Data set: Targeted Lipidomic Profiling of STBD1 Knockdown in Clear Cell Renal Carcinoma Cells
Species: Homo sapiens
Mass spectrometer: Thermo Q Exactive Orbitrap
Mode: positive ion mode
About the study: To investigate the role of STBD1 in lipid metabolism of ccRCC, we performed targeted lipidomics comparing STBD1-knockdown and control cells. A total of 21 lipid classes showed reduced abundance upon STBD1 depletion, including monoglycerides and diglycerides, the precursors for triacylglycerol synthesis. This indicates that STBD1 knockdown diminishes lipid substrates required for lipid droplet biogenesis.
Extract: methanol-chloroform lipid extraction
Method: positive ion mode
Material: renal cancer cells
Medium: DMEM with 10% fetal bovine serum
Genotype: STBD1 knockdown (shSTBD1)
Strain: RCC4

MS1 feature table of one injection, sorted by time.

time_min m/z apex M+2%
7.92 344.2277 2.7e4 -
7.92 791.5398 2.6e4 -
7.92 245.1380 2.5e4 -
7.92 488.3010 2.3e4 -
7.92 227.1639 2.2e4 -
7.92 863.5115 2.1e4 -
7.94 651.5347 5.7e5 -
7.94 740.5640 4.2e5 -
7.94 526.5194 2.2e5 -
7.94 928.5910 2.2e5 -
7.94 1237.8250 1.6e5 -
7.94 412.4148 1.3e5 -
7.94 718.5822 1.1e5 -
7.94 820.5183 9.8e4 -
7.94 840.6121 8.6e4 -
7.94 816.5506 7.0e4 -
7.94 872.5394 5.8e4 -
7.94 799.5940 5.5e4 -
7.94 459.2489 4.3e4 -
7.94 836.0957 3.7e4 -
7.94 721.4600 3.1e4 -
7.94 272.2581 2.3e4 -
7.97 1215.7688 3.7e5 29
7.97 1210.8138 3.0e5 37
7.97 911.5646 2.1e5 -
7.97 933.5461 1.9e5 25
7.97 1231.7439 1.9e5 -
7.97 1251.8397 9.2e4 -
7.97 955.5286 8.3e4 -
7.97 285.2059 3.4e4 -
7.97 796.5774 2.6e4 -
8.00 551.5036 1.7e5 -
8.00 833.5157 4.3e4 -
8.02 808.4838 1.1e5 -
8.02 909.5462 5.8e4 -
8.02 536.5770 3.3e4 -
8.08 752.5205 2.7e5 -
8.08 896.5382 1.5e5 -
8.11 569.5983 6.3e5 -
8.11 780.5532 6.2e5 -
8.11 636.4968 5.0e5 -
8.11 775.5474 2.9e5 -
8.11 739.5274 2.1e5 -
8.11 714.5062 1.8e5 -
8.11 664.5278 1.6e5 -
8.11 788.5242 1.3e5 -
8.13 453.2283 3.7e5 -
8.13 701.5596 1.9e5 -
8.13 619.1185 1.8e5 -
8.13 615.5362 1.6e5 -
8.16 859.5300 5.6e5 -
8.16 439.2127 2.4e5 -
8.16 365.3051 1.6e5 -
8.16 282.2786 1.6e5 -
8.16 812.5471 1.5e5 -
8.18 651.5346 5.4e5 -
8.18 776.5785 4.6e5 -
8.18 690.5423 4.5e5 -
8.18 676.5265 3.2e5 -
8.18 820.5849 3.1e5 -
8.18 340.2923 2.9e5 -
8.18 858.6001 2.5e5 -
8.18 753.6128 2.0e5 -
8.18 290.2684 1.8e5 -
8.21 338.3413 5.0e5 -
8.21 739.7190 4.6e5 -
8.21 716.5617 3.2e5 -
8.21 381.3150 1.8e5 -
8.23 794.5688 6.4e5 -
8.23 707.4762 5.8e5 -
8.23 1412.0677 5.0e5 -
8.23 828.6151 4.7e5 -
8.23 1499.2698 1.7e5 -
8.25 1026.6937 5.7e5 -
8.25 383.3303 5.2e5 -
8.25 931.5279 4.4e5 -
8.25 540.5349 1.9e5 -
8.25 279.2314 1.9e5 -
8.28 759.6216 6.1e5 -
8.28 776.6059 4.8e5 -
8.28 517.5322 3.1e5 -
8.28 796.5072 3.0e5 -
8.28 1438.0825 1.5e5 -
8.28 821.5884 1.3e5 -
8.28 271.2262 9.3e4 -
8.30 539.5133 5.8e5 -
8.30 935.5621 2.0e5 -
8.30 702.5430 5.7e4 -
8.33 519.1387 4.8e5 48
8.33 510.4881 4.5e5 -
8.33 1492.1764 2.9e5 -
8.33 1460.0680 2.1e5 -
8.33 503.1077 2.0e5 -
8.33 790.6072 1.9e5 -
8.33 526.4314 1.2e5 -
8.33 606.5427 9.4e4 -
8.33 286.2373 7.9e4 -
8.36 788.5548 6.4e5 -
8.36 1486.0831 4.0e5 50
8.36 755.0374 3.3e5 -
8.36 731.5531 3.0e5 -
8.36 812.4932 3.0e5 53
8.36 1465.1036 2.7e5 -
8.36 839.5135 2.0e5 -
8.36 551.5030 1.7e5 -
8.36 1120.8110 1.6e5 -
8.36 890.5111 1.5e5 -
8.36 281.0508 1.1e5 -
8.36 1121.3124 9.4e4 -
8.36 742.0284 9.3e4 -
8.36 865.5751 8.8e4 -
8.36 452.3944 8.0e4 -
8.38 739.5997 5.4e5 13
8.38 732.4857 3.8e5 -
8.38 732.4994 3.0e5 -
8.38 784.5125 2.5e5 -
8.38 779.5424 1.5e5 -
8.38 711.5174 1.1e5 -
8.41 820.5253 2.1e5 -
8.41 872.5392 1.9e5 -
8.41 678.5429 1.5e5 -
8.41 694.4962 9.2e4 -
8.43 1464.1011 2.8e5 -
8.43 814.5731 2.8e5 -
8.43 607.3909 2.1e5 -
8.43 768.0451 2.1e5 -
8.43 1512.0971 1.7e5 99
8.43 885.6194 1.6e5 -
8.43 391.2838 8.9e4 -
8.43 384.3466 7.9e4 -
8.46 673.5430 4.3e5 -
8.46 766.4757 2.0e5 -
8.46 707.8532 2.0e5 -
8.46 846.5409 1.4e5 -
8.46 898.5542 1.4e5 -
8.46 1541.1329 1.3e5 -
8.46 482.2663 1.3e5 -
8.46 1536.0955 1.1e5 -
8.46 1562.1154 1.1e5 -
8.46 300.1442 6.6e4 -
8.46 230.2476 6.4e4 -
8.49 812.5499 3.9e5 -
8.49 1490.1159 2.6e5 34
8.49 797.5889 1.7e5 -
8.49 664.4912 1.7e5 -
8.49 708.8054 1.3e5 -
8.49 295.2264 9.5e4 -
8.51 801.6931 1.7e5 -
8.51 785.9946 1.4e5 -
8.51 838.7927 1.3e5 -
8.51 787.0532 1.1e5 -
8.51 1566.1403 1.0e5 -
8.51 267.1951 1.0e5 -
8.53 886.6228 5.8e5 -
8.53 1530.1340 4.4e5 -
8.53 723.4846 9.2e4 -
8.53 424.3631 4.9e4 -
8.56 736.5850 1.3e5 -
8.56 764.5565 8.7e4 -
8.56 239.1484 5.6e4 -
8.56 209.1533 4.5e4 -
8.58 795.5601 2.5e5 -
8.58 1516.1303 1.5e5 -
8.58 1485.1345 1.4e5 -
8.58 256.2630 1.1e5 -
8.58 556.4424 6.4e4 -
8.58 269.2471 5.9e4 -
8.61 758.4981 2.3e5 -
8.61 1538.1150 2.0e5 74
8.61 862.6225 1.0e5 -
8.61 265.1793 4.3e4 -
8.64 781.0527 2.2e5 -
8.64 810.5276 2.1e5 -
8.64 838.5127 2.0e5 -
8.64 562.5173 2.0e5 -
8.64 712.4889 1.3e5 -
8.64 1141.0201 1.3e5 -
8.64 746.5100 1.2e5 -
8.64 816.6226 1.0e5 -
8.64 541.1387 9.4e4 -
8.64 549.4881 9.2e4 -
8.64 355.2838 8.2e4 -
8.64 293.2107 7.3e4 -
8.64 1160.3383 6.6e4 -
8.64 832.5075 5.6e4 -
8.64 704.5265 4.8e4 -
8.64 241.2156 4.6e4 -
8.64 281.2469 3.9e4 -
8.66 591.5349 2.3e5 -
8.66 882.5977 1.3e5 -
8.66 840.5107 1.1e5 -
8.66 916.5276 1.0e5 -
8.66 271.2263 7.7e4 -
8.66 468.3897 7.6e4 -
8.66 255.1949 5.5e4 -
8.69 906.6065 5.5e5 14
8.69 889.5799 5.3e5 23
8.69 911.5622 4.7e5 17
8.69 816.5877 3.1e5 -
8.69 933.5448 1.9e5 -
8.69 842.6273 1.8e5 -
8.69 1078.6535 1.5e5 -
8.69 1564.1261 1.4e5 -
8.69 762.5017 1.4e5 -
8.69 821.5881 1.3e5 -
8.69 525.5952 1.2e5 -
8.69 283.2263 6.9e4 -
8.69 789.8029 6.8e4 -
8.69 253.2157 6.6e4 -
8.69 524.5394 5.9e4 -
8.69 298.2456 5.4e4 -
8.69 229.1429 4.7e4 -
8.72 717.5898 5.8e5 -
8.72 865.5295 2.6e5 -
8.72 794.0611 2.4e5 -
8.72 518.5662 1.3e5 -
8.72 864.6082 1.2e5 -
8.72 891.5452 1.2e5 -
8.72 749.5726 1.1e5 -
8.72 1590.1417 8.5e4 -
8.72 223.1687 7.1e4 -
8.72 614.4834 5.3e4 -
8.72 235.2051 4.0e4 -
8.72 226.9512 3.9e4 -
8.74 822.5408 4.7e5 21
8.74 341.3048 3.2e5 -
8.74 739.5720 2.7e5 -
8.74 864.5255 2.2e5 -
8.74 784.5251 1.7e5 -
8.74 643.2931 1.2e5 -
8.74 625.5191 1.1e5 -
8.74 846.6002 9.6e4 -
8.74 942.5425 7.2e4 -
8.74 288.9216 5.2e4 -
8.77 738.5049 3.4e5 -
8.77 512.5038 2.5e5 -
8.77 789.5187 2.1e5 -
8.77 575.5023 1.2e5 -
8.77 777.5645 7.3e4 -
8.77 1569.0688 6.8e4 -
8.80 712.5248 4.1e5 -
8.80 519.4621 7.7e4 -
8.80 512.4156 7.0e4 -
8.82 778.5728 1.3e5 -
8.85 833.5527 2.5e5 -
8.85 1559.1758 2.0e5 -
8.87 1561.1887 3.2e5 -
8.87 1511.1722 2.9e5 -
8.87 1527.1954 2.5e5 -
8.87 1563.2047 2.3e5 -
8.87 1167.3845 2.1e5 -
8.87 840.5852 1.7e5 -
8.90 793.5580 6.2e5 -
8.90 860.6171 6.1e5 -
8.90 618.6520 5.7e5 -
8.90 1523.1173 4.4e5 -
8.90 339.2890 3.3e5 -
8.90 1222.8415 2.7e5 -
8.90 1445.1631 2.4e5 -
8.90 752.9344 1.5e5 -
8.90 1521.1598 1.5e5 -
8.92 575.5854 5.8e5 -
8.92 815.5652 4.5e5 -
8.92 1305.1279 3.3e5 -
8.92 297.2422 3.0e5 -
8.92 886.6318 2.3e5 -
8.92 811.6657 2.1e5 -
8.95 506.4933 5.8e5 -
8.95 612.5928 2.9e5 -
8.97 1478.1800 6.4e5 -
8.97 836.5417 2.3e5 -
8.99 655.5663 5.1e5 -
8.99 796.5253 2.8e5 -
8.99 764.5209 2.5e5 -
9.02 911.5648 2.8e5 -
9.02 889.5794 2.6e5 -
9.02 906.6065 2.2e5 -
9.02 932.6210 1.9e5 -
9.02 804.5888 1.4e5 -
9.02 900.5685 1.2e5 -
9.02 848.5552 9.0e4 -
9.05 822.5999 3.4e5 -
9.05 736.5268 2.4e5 -
9.05 860.5726 1.7e5 -
9.05 785.0808 1.2e5 -
9.05 438.3789 9.3e4 -
9.05 1520.1490 7.0e4 -
9.05 460.2694 6.3e4 -
9.07 862.5527 2.1e5 -
9.07 738.5408 1.8e5 -
9.07 625.5192 1.6e5 -
9.07 810.5396 1.5e5 -
9.07 1541.1243 8.9e4 -
9.07 835.5562 6.8e4 -
9.07 241.2157 4.8e4 -
9.07 265.2158 4.5e4 -
9.07 250.9874 4.1e4 -
9.10 788.5191 4.9e5 -
9.10 579.5350 3.9e5 -
9.10 810.5037 1.9e5 -
9.10 681.5820 1.5e5 -
9.10 849.6204 1.1e5 -
9.10 839.5644 1.0e5 -
9.10 715.5917 1.0e5 -
9.10 1564.1122 9.4e4 -
9.10 648.4957 8.1e4 -
9.10 338.0922 6.2e4 -
9.10 437.1935 4.7e4 -
9.10 538.1628 3.8e4 -
9.10 206.1900 3.7e4 -
9.10 246.2426 3.7e4 -
9.13 696.5774 1.3e5 -
9.13 391.2841 8.5e4 -
9.13 808.5439 6.0e4 -
9.13 728.5190 5.7e4 -
9.13 302.3051 3.6e4 -
9.13 318.3000 3.1e4 -
9.13 502.3151 3.0e4 -
9.15 570.5470 2.2e5 -
9.15 764.5560 2.1e5 -
9.15 406.3291 1.4e5 -
9.15 614.4838 6.4e4 -
9.15 858.5601 5.9e4 -
9.15 230.2474 5.4e4 -
9.15 313.2368 4.9e4 -
9.15 483.4082 4.7e4 -
9.15 600.4686 4.4e4 -
9.15 250.1774 3.7e4 -
9.15 512.5042 3.2e4 -
9.18 710.5607 2.2e5 -
9.18 741.5889 9.1e4 -
9.18 384.3469 6.9e4 -
9.18 760.6277 4.3e4 -
9.18 275.2771 3.8e4 -
9.21 704.5226 3.4e5 -
9.21 909.5445 2.8e5 -
9.21 719.6052 2.0e5 -
9.21 1477.1337 7.9e4 -
9.21 977.5321 5.0e4 -
9.21 239.1484 4.8e4 -
9.21 718.5092 3.9e4 -
9.21 717.6391 2.8e4 -
9.23 768.4950 4.3e5 -
9.23 583.5089 2.3e5 -
9.23 1449.0513 1.6e5 -
9.23 1589.1038 1.4e5 -
9.23 767.6282 1.3e5 -
9.23 484.2824 1.3e5 -
9.23 696.4936 1.2e5 -
9.23 836.4798 1.1e5 -
9.23 825.6477 1.1e5 -
9.23 1521.0989 1.1e5 -
9.23 1499.1171 1.1e5 -
9.23 361.2734 9.5e4 -
9.23 364.2608 9.3e4 -
9.23 1612.0861 9.2e4 -
9.23 1470.0291 8.6e4 -
9.23 597.6299 8.6e4 -
9.23 554.5869 7.9e4 -
9.23 352.1080 7.8e4 -
9.23 283.1747 4.2e4 -
9.23 377.3259 3.6e4 -
9.23 658.5096 3.1e4 -
9.23 1457.0716 2.6e4 -
9.26 459.3023 4.9e5 -
9.26 821.5851 2.1e5 -
9.26 842.6039 1.9e5 -
9.26 453.2287 1.9e5 -
9.26 476.3289 1.5e5 -
9.26 502.2928 1.4e5 -
9.26 790.5358 1.4e5 -
9.26 1475.0663 1.2e5 -
9.26 762.4810 1.2e5 -
9.26 872.5572 1.0e5 -
9.26 526.4315 9.1e4 -
9.26 841.5821 5.9e4 -
9.26 1558.1127 5.5e4 -
9.26 904.4668 5.3e4 -
9.26 432.2382 4.1e4 -
9.26 729.5246 4.0e4 -
9.26 226.1798 3.0e4 -
9.26 311.2579 2.2e4 -
9.29 890.6570 2.6e5 -
9.29 538.5923 2.1e5 -
9.29 762.5442 1.7e5 -
9.29 609.5247 1.5e5 -
9.29 643.5658 1.4e5 -
9.29 439.2132 1.3e5 -
9.29 851.6644 9.0e4 -
9.29 282.2788 7.8e4 -
9.29 924.5695 6.3e4 -
9.29 311.2212 5.5e4 -
9.29 516.3320 5.1e4 -
9.29 892.6623 5.0e4 -
9.29 540.4472 4.3e4 -
9.29 722.5095 4.0e4 -
9.31 794.5087 3.9e5 -
9.31 522.5975 1.9e5 -
9.31 752.5195 9.1e4 -
9.31 862.4946 8.2e4 -
